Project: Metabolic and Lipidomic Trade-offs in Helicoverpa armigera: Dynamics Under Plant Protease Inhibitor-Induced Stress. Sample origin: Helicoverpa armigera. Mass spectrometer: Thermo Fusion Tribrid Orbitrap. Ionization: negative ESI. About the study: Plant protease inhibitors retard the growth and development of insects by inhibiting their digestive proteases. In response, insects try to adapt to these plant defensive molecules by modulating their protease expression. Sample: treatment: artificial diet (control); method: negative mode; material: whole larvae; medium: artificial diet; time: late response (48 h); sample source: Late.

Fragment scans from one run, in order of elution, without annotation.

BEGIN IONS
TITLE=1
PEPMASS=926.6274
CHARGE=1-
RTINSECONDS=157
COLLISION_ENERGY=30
127.0509 108
148.8067 81
148.8157 109
148.8247 172
148.8347 249
148.8438 109
148.8527 98
148.8628 65
345.2923 75
407.2916 999
END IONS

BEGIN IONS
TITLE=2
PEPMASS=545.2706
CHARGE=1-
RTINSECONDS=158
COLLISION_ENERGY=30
152.9956 25
196.0379 67
279.2331 385
280.2364 999
477.2817 181
END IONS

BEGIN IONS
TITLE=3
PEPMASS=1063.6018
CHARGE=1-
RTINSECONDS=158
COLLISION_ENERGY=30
81.9102 34
152.0993 32
152.9956 75
160.9189 32
279.2329 999
281.9506 31
451.8673 34
476.2782 819
544.2651 113
937.3648 32
END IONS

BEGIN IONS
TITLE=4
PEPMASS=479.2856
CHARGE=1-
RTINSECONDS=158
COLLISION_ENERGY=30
78.9586 107
152.9960 150
171.0059 107
196.0376 59
198.0421 54
279.2329 312
280.2364 999
281.2393 538
282.2421 744
405.2596 52
END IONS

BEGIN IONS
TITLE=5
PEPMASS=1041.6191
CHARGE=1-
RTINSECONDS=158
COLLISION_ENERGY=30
152.8347 76
152.9956 999
249.1004 84
255.1789 91
405.8008 104
435.2511 625
531.6557 82
539.9680 81
545.3334 88
END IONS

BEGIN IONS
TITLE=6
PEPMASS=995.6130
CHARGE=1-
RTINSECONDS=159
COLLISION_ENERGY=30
196.0377 53
279.2328 999
476.2781 277
END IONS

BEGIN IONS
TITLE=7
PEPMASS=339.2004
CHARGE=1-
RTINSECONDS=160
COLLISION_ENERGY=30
183.0121 40
339.1998 999
END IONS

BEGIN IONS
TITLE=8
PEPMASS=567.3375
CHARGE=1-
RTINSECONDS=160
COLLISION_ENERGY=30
81.0858 35
162.1835 39
244.8256 39
279.2327 382
280.2362 999
281.2390 662
282.2420 454
486.2862 130
506.3131 44
507.3175 246
END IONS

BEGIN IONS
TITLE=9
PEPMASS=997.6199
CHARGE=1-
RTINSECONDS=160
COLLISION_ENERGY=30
164.8579 89
279.2328 999
280.2362 803
281.2391 191
314.2064 94
476.2794 171
477.2810 271
478.2884 141
766.2079 100
993.8608 104
END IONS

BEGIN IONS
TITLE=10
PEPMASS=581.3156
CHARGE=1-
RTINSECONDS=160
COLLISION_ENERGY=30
485.2827 999
END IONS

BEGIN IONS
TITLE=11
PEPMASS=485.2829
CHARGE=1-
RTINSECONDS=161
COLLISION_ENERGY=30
485.2000 6
485.2172 6
485.2828 999
485.3659 7
END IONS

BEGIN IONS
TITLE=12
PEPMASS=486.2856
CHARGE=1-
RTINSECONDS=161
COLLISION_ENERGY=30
486.2027 7
486.2860 999
486.3685 7
END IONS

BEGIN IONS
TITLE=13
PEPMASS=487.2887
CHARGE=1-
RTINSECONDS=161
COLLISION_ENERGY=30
167.8958 5
180.7995 6
192.8136 6
487.2890 999
END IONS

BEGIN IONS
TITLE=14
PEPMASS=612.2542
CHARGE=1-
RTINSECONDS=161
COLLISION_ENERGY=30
152.9958 68
196.0379 41
279.2329 999
457.2331 24
476.2782 475
476.3173 22
486.2859 53
544.2648 85
END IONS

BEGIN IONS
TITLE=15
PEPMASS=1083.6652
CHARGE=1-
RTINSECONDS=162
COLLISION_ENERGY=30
76.9299 48
161.1957 41
224.0694 54
279.2329 999
393.9729 45
473.6752 50
504.3095 605
528.3564 44
554.0361 49
899.8218 43
END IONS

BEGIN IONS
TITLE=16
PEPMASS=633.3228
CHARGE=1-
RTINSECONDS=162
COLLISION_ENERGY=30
104.8922 38
112.9855 999
113.9888 81
139.8207 34
279.2330 63
280.2360 44
401.9984 34
482.2773 43
485.2820 91
568.2411 40
END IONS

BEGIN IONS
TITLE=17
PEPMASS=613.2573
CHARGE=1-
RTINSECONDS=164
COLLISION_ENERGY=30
163.8255 55
245.9931 54
279.2328 435
280.2364 999
308.9295 59
406.3818 54
477.2810 585
506.4050 51
545.2678 109
569.2151 60
END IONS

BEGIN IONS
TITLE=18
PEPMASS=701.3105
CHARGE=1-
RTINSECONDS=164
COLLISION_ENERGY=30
112.9855 999
148.8095 125
148.8184 141
148.8278 288
148.8380 280
148.8473 146
148.8559 105
492.9738 82
655.8364 74
673.9565 77
END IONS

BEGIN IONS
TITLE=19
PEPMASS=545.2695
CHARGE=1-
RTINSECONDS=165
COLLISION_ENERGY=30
152.9955 41
196.0376 46
214.0481 23
279.2328 333
280.2363 999
477.2812 178
485.2806 32
END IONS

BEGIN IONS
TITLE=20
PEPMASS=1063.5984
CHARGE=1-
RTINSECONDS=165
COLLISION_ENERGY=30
100.0781 92
166.9930 78
213.1083 76
279.2330 999
476.2785 652
544.2661 120
676.0712 95
684.0026 100
699.1907 83
946.2446 86
END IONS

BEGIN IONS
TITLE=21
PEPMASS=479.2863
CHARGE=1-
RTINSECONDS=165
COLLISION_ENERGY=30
78.9589 141
106.0586 83
152.9959 155
171.0064 107
225.9211 77
279.2338 244
280.2362 999
281.2391 690
282.2418 748
439.3531 89
END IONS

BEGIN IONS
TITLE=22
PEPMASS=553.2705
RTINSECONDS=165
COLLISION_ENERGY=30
144.9407 25
165.1425 23
266.7468 28
267.2323 85
268.2359 177
320.9717 25
412.3402 25
437.7551 24
485.2825 999
493.3105 32
END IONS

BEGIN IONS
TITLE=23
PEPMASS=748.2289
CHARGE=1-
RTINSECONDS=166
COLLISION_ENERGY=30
93.0556 94
112.9851 231
234.9003 81
279.2330 904
476.2787 999
502.0362 99
544.2650 245
END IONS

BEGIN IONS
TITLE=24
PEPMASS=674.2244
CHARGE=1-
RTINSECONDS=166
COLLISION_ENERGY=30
148.8167 286
148.8225 270
148.8282 361
148.8352 610
148.8410 238
148.8468 291
148.8528 229
298.0010 245
325.9961 342
560.2306 999
END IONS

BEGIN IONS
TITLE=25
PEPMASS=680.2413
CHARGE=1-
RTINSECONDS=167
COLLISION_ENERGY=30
112.9853 84
196.0379 50
279.2328 999
394.0225 38
411.3365 34
476.2781 574
544.2652 184
END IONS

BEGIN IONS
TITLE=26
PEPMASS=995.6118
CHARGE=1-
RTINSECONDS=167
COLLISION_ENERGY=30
135.8786 32
196.0378 73
276.0501 36
279.2330 999
476.2787 280
END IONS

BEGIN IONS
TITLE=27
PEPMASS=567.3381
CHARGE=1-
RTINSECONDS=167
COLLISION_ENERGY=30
279.2330 426
280.2365 999
281.2386 677
282.2418 552
363.0344 102
486.2877 467
491.1409 90
502.8149 91
507.3186 233
552.7714 87
END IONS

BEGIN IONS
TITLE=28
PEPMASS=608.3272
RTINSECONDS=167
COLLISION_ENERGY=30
112.9852 36
152.9956 35
247.0796 32
350.0394 32
406.0287 30
406.6888 36
485.2427 59
485.2827 999
485.3252 28
486.2849 44
END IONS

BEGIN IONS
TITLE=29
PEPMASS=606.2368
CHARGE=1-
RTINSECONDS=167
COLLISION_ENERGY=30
148.8123 182
148.8217 313
148.8307 605
148.8412 345
148.8503 364
148.8598 211
196.0378 350
298.0011 377
486.2867 291
560.2305 999
END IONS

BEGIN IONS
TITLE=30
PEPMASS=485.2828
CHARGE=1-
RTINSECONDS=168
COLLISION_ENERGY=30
485.2002 6
485.2174 6
485.2828 999
485.3663 7
END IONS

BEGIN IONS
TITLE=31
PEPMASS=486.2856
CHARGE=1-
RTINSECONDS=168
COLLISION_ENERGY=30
486.2025 7
486.2859 999
486.3676 7
END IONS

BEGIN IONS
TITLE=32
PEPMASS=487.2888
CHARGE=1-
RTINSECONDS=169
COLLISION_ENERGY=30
217.9533 8
275.9509 8
290.3530 8
337.4068 8
377.7382 9
416.8075 10
430.0570 8
487.2890 999
END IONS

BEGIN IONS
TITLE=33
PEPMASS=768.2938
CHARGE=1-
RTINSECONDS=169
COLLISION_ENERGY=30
99.9913 50
112.9855 999
180.9733 75
276.3438 49
349.8826 46
END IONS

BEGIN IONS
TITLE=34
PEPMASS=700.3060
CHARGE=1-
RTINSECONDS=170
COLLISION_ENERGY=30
97.1193 23
112.9854 999
124.8902 26
134.1599 28
196.2300 27
256.7189 28
279.2315 31
396.9926 26
478.1197 27
END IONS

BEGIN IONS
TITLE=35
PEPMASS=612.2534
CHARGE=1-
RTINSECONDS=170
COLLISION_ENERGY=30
152.9957 69
196.0382 33
262.0106 20
279.2329 999
457.2340 35
476.2782 477
476.3170 28
485.2836 33
486.2845 79
544.2652 118
END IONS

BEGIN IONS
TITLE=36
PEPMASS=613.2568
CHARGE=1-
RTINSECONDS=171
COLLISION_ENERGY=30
113.8982 78
152.9950 96
163.9235 90
279.2331 542
280.2364 999
477.2824 609
485.2829 106
508.1820 93
512.4463 79
545.2693 101
END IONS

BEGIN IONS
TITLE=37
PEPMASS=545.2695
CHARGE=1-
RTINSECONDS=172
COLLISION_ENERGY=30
152.9954 70
153.9982 29
185.2262 28
196.0378 60
279.2329 305
280.2362 999
290.8502 29
477.2827 143
485.2842 49
498.1000 31
END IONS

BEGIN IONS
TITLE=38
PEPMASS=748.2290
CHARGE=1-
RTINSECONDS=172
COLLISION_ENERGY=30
105.9352 73
112.9852 233
135.1025 89
279.2331 714
476.2790 999
544.2655 300
551.6227 90
612.2534 110
END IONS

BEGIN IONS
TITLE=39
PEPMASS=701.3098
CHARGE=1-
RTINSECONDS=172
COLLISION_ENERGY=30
112.9854 999
127.1160 109
230.2665 101
250.0006 114
286.7481 124
288.0427 108
409.0320 114
477.8510 112
656.2900 127
668.9896 120
END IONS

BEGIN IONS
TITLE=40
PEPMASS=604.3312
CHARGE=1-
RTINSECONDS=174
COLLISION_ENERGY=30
95.9328 45
144.0182 53
259.0304 50
265.0092 47
279.2323 103
299.3583 44
406.2383 58
416.9760 46
485.2821 999
562.2961 54
END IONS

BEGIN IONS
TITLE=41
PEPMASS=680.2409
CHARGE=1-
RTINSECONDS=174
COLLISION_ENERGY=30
112.9852 89
152.9954 67
196.0380 68
277.7917 46
279.2328 999
342.7411 52
476.2785 674
544.2661 353
588.7687 47
END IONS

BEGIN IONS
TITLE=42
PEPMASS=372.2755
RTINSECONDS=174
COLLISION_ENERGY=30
117.9136 777
122.0110 799
145.9300 999
291.8326 786
END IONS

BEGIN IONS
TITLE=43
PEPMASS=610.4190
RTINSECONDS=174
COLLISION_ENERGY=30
112.9854 130
144.0608 93
247.0315 86
279.2326 173
355.2704 142
365.2993 76
420.6930 92
473.2651 75
511.2048 77
564.4119 999
END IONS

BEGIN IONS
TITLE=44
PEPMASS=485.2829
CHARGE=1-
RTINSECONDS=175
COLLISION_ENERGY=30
485.1998 6
485.2827 999
485.3475 6
485.3652 6
END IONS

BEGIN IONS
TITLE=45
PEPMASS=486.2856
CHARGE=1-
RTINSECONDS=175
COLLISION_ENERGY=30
486.2028 7
486.2859 999
486.3677 7
END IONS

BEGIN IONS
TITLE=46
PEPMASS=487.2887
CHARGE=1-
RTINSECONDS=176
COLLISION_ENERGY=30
77.9675 14
91.9302 12
128.0546 14
194.1476 13
246.1453 14
409.3588 20
487.2891 999
END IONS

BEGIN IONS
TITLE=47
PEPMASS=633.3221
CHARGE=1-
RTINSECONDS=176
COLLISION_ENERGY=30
112.9854 999
165.8271 111
214.7992 126
302.7762 110
340.2832 115
351.7892 141
356.2423 121
406.9195 118
410.3165 111
551.5251 108
END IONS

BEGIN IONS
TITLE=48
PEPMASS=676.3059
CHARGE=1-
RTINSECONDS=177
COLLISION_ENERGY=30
112.9854 999
146.9590 23
172.0219 24
180.9726 25
255.2332 28
366.9623 21
407.0205 22
449.4627 26
533.2272 25
END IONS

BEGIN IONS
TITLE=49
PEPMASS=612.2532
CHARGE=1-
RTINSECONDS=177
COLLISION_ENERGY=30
152.9953 77
196.0383 58
199.8659 33
231.8071 28
257.1371 27
279.2330 999
457.2333 33
476.2783 508
486.2864 70
544.2663 120
END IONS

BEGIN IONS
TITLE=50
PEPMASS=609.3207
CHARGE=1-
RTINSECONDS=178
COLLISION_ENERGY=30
94.9790 40
112.9855 999
113.9889 53
340.0139 42
472.0935 44
485.2846 90
486.2854 287
486.7425 40
529.6572 46
595.3391 56
END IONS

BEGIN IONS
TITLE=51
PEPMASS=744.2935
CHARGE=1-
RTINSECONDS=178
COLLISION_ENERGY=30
112.9855 999
116.9218 37
159.1488 32
180.9725 91
210.9937 37
248.9724 42
257.8349 39
484.1086 42
558.5423 36
END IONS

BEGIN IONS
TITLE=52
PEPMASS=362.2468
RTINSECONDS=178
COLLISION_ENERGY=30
77.3741 95
85.1952 92
117.9147 87
125.3623 125
135.4401 95
173.4881 999
204.0459 99
254.5103 91
308.4605 94
END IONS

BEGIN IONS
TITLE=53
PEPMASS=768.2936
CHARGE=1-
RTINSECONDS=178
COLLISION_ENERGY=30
84.9755 123
112.9855 999
148.8119 174
148.8201 315
148.8282 451
148.8376 506
148.8454 277
148.8536 212
411.7508 121
763.3522 127
END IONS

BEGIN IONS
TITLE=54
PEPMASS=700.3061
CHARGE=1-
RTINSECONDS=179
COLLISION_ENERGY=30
90.0500 57
112.9854 999
120.9522 48
409.1282 65
661.3896 53
END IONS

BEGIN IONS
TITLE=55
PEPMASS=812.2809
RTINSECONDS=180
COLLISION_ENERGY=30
112.9855 999
148.8146 105
148.8203 164
148.8259 120
148.8320 411
148.8386 162
148.8441 172
180.9725 193
248.9611 131
485.2807 111
END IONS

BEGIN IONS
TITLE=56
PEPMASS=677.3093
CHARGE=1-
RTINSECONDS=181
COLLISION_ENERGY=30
96.9514 83
112.9855 999
113.9887 90
171.8730 88
188.8432 89
361.6932 128
418.6505 111
452.9541 96
609.7488 83
616.5800 89
END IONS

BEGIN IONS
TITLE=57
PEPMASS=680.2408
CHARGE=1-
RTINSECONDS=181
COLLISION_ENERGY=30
112.9853 71
145.0084 63
151.1867 64
279.2330 999
408.3546 87
408.3863 82
456.4607 57
476.2791 649
544.2669 212
593.3011 78
END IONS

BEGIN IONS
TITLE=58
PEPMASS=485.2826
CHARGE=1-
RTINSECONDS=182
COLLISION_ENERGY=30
485.1996 6
485.2825 999
485.3657 6
END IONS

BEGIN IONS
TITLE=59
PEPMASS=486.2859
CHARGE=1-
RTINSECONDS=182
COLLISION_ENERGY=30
173.4852 22
486.2859 999
END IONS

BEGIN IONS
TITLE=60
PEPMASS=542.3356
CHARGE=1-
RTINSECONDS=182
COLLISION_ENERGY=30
115.8485 20
242.0799 32
244.0855 21
255.2330 999
256.2363 916
257.2393 897
408.6928 24
481.3118 23
482.3157 173
END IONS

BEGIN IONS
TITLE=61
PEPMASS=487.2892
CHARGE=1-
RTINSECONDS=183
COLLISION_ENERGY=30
136.0301 22
218.7731 22
258.0447 22
278.2491 23
286.2168 23
296.7943 25
410.4895 23
417.9620 25
440.2347 27
487.2890 999
END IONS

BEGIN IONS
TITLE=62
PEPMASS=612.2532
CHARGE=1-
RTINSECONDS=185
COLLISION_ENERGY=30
145.1661 35
152.9957 86
157.0202 37
184.9065 35
196.0377 54
276.7704 36
279.2328 999
476.2779 369
486.2849 64
544.2662 131
END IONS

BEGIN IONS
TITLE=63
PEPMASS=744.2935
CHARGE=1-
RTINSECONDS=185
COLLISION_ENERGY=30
112.9855 999
180.0180 41
180.9729 105
289.9205 47
324.3540 48
357.7111 44
390.0255 45
424.6719 51
600.9178 50
655.5133 43
END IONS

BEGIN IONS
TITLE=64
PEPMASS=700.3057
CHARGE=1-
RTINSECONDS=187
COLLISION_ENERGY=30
94.8897 104
109.8658 101
112.9855 999
208.8582 102
272.0257 99
274.1987 103
307.2159 115
388.9731 110
531.0250 107
655.2133 108
END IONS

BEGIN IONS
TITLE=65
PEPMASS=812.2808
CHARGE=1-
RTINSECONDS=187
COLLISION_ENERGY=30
112.9852 999
167.8664 123
248.9599 160
319.6638 137
357.9867 131
403.8695 147
485.2840 145
580.0283 148
584.2767 147
797.9204 142
END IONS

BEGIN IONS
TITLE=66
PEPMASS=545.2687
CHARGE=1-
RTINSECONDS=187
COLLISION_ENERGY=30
89.0327 86
102.9602 87
134.9579 88
152.9960 115
172.9526 86
279.2327 427
280.2362 999
407.3999 79
477.2837 136
536.4551 84
END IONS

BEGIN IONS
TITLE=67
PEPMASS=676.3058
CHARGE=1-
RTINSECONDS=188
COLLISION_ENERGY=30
78.0493 40
112.9855 999
138.8961 41
301.2207 45
408.2529 40
408.2839 59
532.4227 43
534.3736 47
564.9448 47
END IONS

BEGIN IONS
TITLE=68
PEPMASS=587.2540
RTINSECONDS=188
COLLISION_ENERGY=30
81.9058 25
128.0515 24
242.8328 26
354.2719 25
355.7623 25
359.6563 34
365.2820 49
383.2915 999
405.2726 28
550.8841 29
END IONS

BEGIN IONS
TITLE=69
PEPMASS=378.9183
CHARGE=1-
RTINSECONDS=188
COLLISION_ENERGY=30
146.9611 145
158.9785 29
174.9560 999
280.9422 21
END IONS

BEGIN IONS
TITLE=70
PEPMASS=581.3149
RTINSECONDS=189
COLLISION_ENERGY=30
83.1089 39
133.0800 46
238.2997 54
269.8702 44
381.8975 48
408.9326 49
449.2332 63
467.2443 468
485.2825 999
579.3588 48
END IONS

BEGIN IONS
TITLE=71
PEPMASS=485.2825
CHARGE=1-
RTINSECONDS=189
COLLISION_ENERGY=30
173.4867 11
485.2827 999
END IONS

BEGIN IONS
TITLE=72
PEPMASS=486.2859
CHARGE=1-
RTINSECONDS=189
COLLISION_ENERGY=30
121.0878 5
160.1883 5
184.1064 5
229.0821 6
271.9287 5
378.1112 6
408.4948 6
432.0306 6
465.9110 6
486.2860 999
END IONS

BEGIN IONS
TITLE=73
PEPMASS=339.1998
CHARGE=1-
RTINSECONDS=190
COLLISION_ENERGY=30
77.8724 10
86.0653 11
148.8739 10
162.1015 10
183.0113 17
184.0196 16
295.2646 16
336.3257 12
339.1999 999
END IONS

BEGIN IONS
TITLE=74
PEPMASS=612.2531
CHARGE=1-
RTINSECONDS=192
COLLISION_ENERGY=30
81.0838 100
131.0534 83
279.2326 999
281.2485 406
298.0415 96
394.9344 110
473.9611 102
476.2784 548
544.2645 249
END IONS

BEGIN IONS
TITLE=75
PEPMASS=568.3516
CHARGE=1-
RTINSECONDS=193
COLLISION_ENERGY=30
242.0796 31
281.2486 865
282.2520 973
283.2549 999
507.3281 23
508.3313 185
END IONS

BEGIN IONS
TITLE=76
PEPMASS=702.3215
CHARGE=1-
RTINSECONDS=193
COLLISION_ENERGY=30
112.9854 999
180.9727 30
281.2486 57
506.3254 21
END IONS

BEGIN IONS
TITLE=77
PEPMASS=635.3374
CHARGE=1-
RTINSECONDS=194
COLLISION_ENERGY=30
112.9854 999
113.9888 62
281.2490 44
282.2528 32
END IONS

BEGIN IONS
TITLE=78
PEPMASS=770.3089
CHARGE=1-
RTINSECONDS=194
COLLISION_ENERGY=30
112.9854 999
148.9570 24
164.9672 22
180.9727 82
355.0641 22
409.2313 30
495.5653 20
548.6029 25
606.1912 23
704.9348 23
END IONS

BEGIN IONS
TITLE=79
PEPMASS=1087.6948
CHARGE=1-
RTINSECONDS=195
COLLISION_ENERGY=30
242.0798 24
281.2486 999
506.3250 508
END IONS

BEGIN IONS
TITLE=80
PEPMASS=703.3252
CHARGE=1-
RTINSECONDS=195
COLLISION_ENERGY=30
112.9854 999
113.9886 109
125.1564 39
128.9970 35
282.2516 41
293.0398 36
414.7575 41
476.7362 35
585.2288 42
613.1487 34
END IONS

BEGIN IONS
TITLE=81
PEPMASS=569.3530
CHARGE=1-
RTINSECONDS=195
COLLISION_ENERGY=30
244.0848 26
281.2485 413
282.2520 999
283.2550 544
284.2576 437
508.3315 21
509.3341 162
END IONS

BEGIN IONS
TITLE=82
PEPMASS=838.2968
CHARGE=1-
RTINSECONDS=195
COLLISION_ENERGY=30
112.9854 999
133.1101 109
180.9725 171
282.7380 112
290.8641 109
319.7069 159
415.9720 127
609.6696 111
END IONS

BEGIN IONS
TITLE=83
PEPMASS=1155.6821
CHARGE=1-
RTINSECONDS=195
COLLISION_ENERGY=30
112.9855 999
137.9408 41
237.1033 41
281.2483 293
289.0116 49
434.9034 46
506.3257 180
648.2686 57
668.6308 51
675.3405 45
END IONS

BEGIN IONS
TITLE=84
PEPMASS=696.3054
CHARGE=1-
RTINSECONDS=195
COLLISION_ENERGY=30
89.9979 24
118.9659 42
146.9611 333
174.9560 999
280.8757 23
289.0342 23
336.3145 23
545.2587 27
576.4523 26
641.1556 24
END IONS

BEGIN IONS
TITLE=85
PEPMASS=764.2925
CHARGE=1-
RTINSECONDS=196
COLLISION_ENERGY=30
114.0727 37
143.8866 37
171.9385 42
174.9559 999
253.0114 45
END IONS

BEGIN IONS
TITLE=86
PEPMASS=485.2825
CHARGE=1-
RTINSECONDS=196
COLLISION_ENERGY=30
173.4870 21
485.2826 999
END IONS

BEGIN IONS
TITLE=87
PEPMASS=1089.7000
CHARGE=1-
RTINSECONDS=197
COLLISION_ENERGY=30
242.0792 39
281.2486 999
282.2519 690
283.2547 223
300.2578 24
506.3258 260
507.3281 391
508.3317 173
590.1268 22
882.1861 23
END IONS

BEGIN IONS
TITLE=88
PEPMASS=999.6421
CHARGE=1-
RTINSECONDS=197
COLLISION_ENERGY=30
214.0487 25
281.2486 999
478.2940 155
END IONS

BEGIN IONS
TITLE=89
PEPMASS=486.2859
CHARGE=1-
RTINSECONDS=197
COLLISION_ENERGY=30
147.1537 12
185.9722 10
240.2359 10
395.2278 11
486.2859 999
END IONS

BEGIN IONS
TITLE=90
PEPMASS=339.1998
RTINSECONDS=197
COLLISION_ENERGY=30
118.8473 21
149.1616 22
172.1490 25
183.0121 35
243.0517 24
290.3030 28
295.2649 30
303.8996 21
321.2421 26
339.1998 999
END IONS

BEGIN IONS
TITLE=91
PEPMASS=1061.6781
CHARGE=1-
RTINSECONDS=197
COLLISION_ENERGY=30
184.8500 57
255.2328 587
281.2485 999
392.9613 64
480.3092 769
506.3256 485
509.2452 62
570.2901 60
744.0248 59
836.1303 59
END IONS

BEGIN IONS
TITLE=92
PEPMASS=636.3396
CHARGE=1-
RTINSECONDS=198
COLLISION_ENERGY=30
112.9854 999
113.9885 91
148.8124 113
148.8213 178
148.8302 340
148.8395 237
148.8479 154
148.8575 86
281.2487 201
613.2564 82
END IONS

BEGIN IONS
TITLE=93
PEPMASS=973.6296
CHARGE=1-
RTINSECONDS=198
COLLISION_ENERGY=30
183.0898 29
196.0377 70
229.8931 26
241.7303 28
255.2330 999
281.2487 545
452.2780 568
478.2947 77
502.0755 27
843.7697 28
END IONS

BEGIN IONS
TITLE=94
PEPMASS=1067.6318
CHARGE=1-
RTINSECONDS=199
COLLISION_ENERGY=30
214.0485 32
281.2486 999
478.2939 429
913.6074 22
END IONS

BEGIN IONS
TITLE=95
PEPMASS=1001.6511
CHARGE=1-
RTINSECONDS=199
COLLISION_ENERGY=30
140.0115 25
152.9955 33
214.0486 34
281.2486 999
282.2520 872
283.2547 253
296.7574 24
478.2950 110
479.2973 173
480.2991 95
END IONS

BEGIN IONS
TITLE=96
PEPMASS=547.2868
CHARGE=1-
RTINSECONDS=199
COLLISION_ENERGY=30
214.0487 36
281.2485 343
282.2520 999
479.2973 93
END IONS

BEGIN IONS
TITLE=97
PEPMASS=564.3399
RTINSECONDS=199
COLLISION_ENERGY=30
224.0691 49
242.0800 29
255.2332 24
279.2329 999
504.3097 171
END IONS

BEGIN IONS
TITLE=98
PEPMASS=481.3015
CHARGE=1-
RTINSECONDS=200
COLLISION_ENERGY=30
216.0526 20
256.2367 27
281.2487 306
282.2520 999
283.2549 565
284.2578 805
286.8608 24
END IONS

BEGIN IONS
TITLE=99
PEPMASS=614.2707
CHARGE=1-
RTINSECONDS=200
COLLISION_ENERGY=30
152.8503 22
214.0486 37
281.2486 999
329.7426 22
478.2938 333
519.8408 22
END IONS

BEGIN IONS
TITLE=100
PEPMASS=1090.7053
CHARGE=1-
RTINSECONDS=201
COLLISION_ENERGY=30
115.9339 109
191.9442 112
281.2481 832
282.2518 999
283.2547 276
506.3247 158
507.3276 362
508.3307 220
509.3338 167
795.1426 109
END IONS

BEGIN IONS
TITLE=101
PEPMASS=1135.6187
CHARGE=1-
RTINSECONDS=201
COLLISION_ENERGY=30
85.9776 72
232.1016 73
281.2485 999
286.8269 73
409.4834 82
478.2936 838
538.8845 80
909.7422 80
986.9973 93
1003.1150 83
END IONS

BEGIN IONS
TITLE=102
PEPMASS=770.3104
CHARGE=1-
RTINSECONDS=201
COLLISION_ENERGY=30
112.9855 999
148.8130 96
148.8226 146
148.8316 348
148.8418 192
148.8507 147
148.8593 113
180.9731 76
184.9612 78
284.1282 81
END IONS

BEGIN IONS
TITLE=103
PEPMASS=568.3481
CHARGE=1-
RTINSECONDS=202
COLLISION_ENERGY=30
242.0799 34
243.0836 21
281.2488 869
282.2521 961
283.2550 999
507.3286 22
508.3315 208
END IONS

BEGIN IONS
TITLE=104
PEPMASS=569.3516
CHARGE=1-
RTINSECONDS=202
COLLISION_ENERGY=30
242.0795 21
244.0838 23
281.2487 391
282.2520 999
283.2550 570
284.2578 476
508.3329 23
509.3346 163
END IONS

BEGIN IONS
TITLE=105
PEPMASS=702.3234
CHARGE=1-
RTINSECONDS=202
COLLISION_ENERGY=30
112.9855 999
180.9730 31
281.2485 54
506.3243 27
END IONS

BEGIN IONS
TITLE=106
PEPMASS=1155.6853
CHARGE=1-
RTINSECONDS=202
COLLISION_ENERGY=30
76.9713 51
99.0257 52
111.9496 57
112.9855 999
160.1577 53
281.2481 287
297.3257 52
506.3250 176
558.1754 54
END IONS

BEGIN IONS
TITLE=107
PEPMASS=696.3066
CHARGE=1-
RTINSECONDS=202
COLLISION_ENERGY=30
104.9382 30
118.9658 43
146.9610 379
148.9459 27
174.9560 999
190.9730 29
192.1030 27
208.7896 28
360.8190 29
565.0278 32
END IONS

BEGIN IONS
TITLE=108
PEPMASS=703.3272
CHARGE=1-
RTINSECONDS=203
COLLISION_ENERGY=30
108.0867 52
112.9854 999
113.9885 55
129.9330 54
244.9899 58
256.0224 53
282.2516 108
477.5366 72
521.6473 51
564.9942 63
END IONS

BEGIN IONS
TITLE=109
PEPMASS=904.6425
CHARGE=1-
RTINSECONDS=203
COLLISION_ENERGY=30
127.0508 79
165.1377 75
203.8838 64
321.2886 69
365.2806 76
383.2915 999
441.3276 69
603.6393 70
625.4423 63
747.0505 69
END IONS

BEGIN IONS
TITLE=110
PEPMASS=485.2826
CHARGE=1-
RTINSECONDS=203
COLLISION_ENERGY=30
173.4877 25
485.2827 999
END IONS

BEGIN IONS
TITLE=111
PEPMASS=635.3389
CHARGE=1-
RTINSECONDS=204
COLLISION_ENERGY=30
112.9855 999
113.9888 66
281.2490 33
282.2518 55
END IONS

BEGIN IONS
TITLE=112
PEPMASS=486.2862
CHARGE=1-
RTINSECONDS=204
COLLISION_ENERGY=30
83.0964 12
138.9627 10
139.8722 11
231.1313 10
257.2635 11
486.2860 999
END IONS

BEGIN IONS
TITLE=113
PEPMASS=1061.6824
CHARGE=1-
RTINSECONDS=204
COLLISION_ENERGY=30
241.1881 91
255.2327 533
281.2484 999
480.3095 560
506.3241 391
573.1458 97
639.0192 85
641.6188 82
760.8480 94
END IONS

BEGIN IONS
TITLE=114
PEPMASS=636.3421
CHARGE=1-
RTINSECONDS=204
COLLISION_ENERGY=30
112.9855 999
113.9889 81
114.9899 123
226.2276 71
271.3132 73
281.2495 186
375.6884 69
END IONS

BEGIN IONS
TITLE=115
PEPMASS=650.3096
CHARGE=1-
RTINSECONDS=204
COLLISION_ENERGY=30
128.9595 541
133.0881 99
264.9281 102
269.2216 101
281.2483 999
292.1687 113
506.3266 214
606.4666 100
637.6954 131
647.5724 100
END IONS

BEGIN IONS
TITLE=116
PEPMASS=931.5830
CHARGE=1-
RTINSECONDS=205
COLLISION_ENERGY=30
176.0758 89
214.0162 82
216.1815 89
255.2334 522
281.2488 999
435.2276 82
452.2781 211
478.2932 124
484.4186 95
END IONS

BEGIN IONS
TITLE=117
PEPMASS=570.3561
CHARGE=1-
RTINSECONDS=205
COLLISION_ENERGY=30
148.8171 204
148.8263 328
148.8363 443
148.8453 245
148.8540 182
281.2481 446
282.2522 778
283.2552 999
284.2571 352
285.2595 258
END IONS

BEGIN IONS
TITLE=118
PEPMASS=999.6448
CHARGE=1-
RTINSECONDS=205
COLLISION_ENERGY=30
214.0485 26
281.2487 999
478.2940 159
END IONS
